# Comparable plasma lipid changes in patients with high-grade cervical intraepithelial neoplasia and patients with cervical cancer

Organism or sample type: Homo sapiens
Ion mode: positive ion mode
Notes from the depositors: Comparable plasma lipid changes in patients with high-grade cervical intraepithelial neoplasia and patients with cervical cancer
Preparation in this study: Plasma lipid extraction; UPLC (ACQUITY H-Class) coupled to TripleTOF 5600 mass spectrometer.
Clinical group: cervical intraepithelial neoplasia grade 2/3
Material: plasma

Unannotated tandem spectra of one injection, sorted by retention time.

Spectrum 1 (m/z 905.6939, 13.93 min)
peak_mz <- c(845.551, 905.688, 905.701)
h <- c(74, 1000, 777)

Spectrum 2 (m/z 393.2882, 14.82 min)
peak_mz <- c(59.067, 149.019, 149.022, 150.024, 151.024, 167.039, 169.035, 280.145, 280.164)
h <- c(392, 804, 1000, 804, 392, 392, 392, 392, 608)

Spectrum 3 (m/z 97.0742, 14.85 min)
peak_mz <- c(55.054, 55.058, 56.048, 56.052, 56.056, 80.050, 97.074, 97.077)
h <- c(29, 29, 29, 58, 29, 29, 765, 1000)

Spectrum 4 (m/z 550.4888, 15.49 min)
peak_mz <- c(550.204, 550.330, 550.430, 550.463, 550.469, 550.483, 550.492, 550.522, 550.546, 550.615, 550.622, 550.628, 550.635, 550.642)
h <- c(89, 89, 138, 316, 409, 1000, 818, 138, 227, 316, 316, 316, 365, 271)

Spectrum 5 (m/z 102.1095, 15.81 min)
peak_mz <- c(58.069, 58.074, 60.048, 60.085, 74.098, 74.100)
h <- c(205, 110, 1000, 674, 419, 418)

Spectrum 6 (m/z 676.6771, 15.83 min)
peak_mz <- c(369.339, 369.347, 369.353, 369.358, 369.364, 370.334, 370.345, 370.350, 370.356, 676.668, 676.675, 676.686)
h <- c(238, 477, 238, 145, 192, 145, 332, 523, 622, 383, 1000, 332)

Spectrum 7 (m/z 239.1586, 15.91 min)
peak_mz <- c(89.064, 120.974, 133.081, 137.997, 179.025, 179.033, 180.993, 239.156, 239.161)
h <- c(191, 191, 191, 474, 1000, 711, 428, 912, 706)

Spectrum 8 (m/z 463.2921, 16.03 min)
peak_mz <- c(405.229, 430.079, 446.106, 446.115, 446.121, 446.127, 446.136, 463.291, 463.297)
h <- c(115, 115, 190, 342, 379, 227, 227, 1000, 770)

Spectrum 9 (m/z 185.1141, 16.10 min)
peak_mz <- c(84.081, 84.085, 94.067, 126.087, 167.966, 185.112, 185.116)
h <- c(299, 250, 98, 98, 98, 902, 1000)

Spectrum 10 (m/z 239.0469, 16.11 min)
peak_mz <- c(133.088, 138.001, 138.004, 161.998, 179.021, 179.027, 179.031, 180.993, 239.045, 239.049)
h <- c(184, 371, 371, 277, 831, 837, 714, 214, 1000, 846)

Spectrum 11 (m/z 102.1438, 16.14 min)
peak_mz <- c(58.068, 60.047, 60.084, 72.082, 74.099)
h <- c(207, 1000, 836, 106, 529)

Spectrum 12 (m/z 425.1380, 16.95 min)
peak_mz <- c(425.118, 425.130, 425.136, 425.145, 425.156, 425.162, 425.177, 425.191, 425.218, 425.285, 425.299, 425.320, 425.343, 425.354, 425.366)
h <- c(200, 663, 1000, 812, 737, 413, 150, 225, 150, 250, 175, 200, 150, 200, 250)
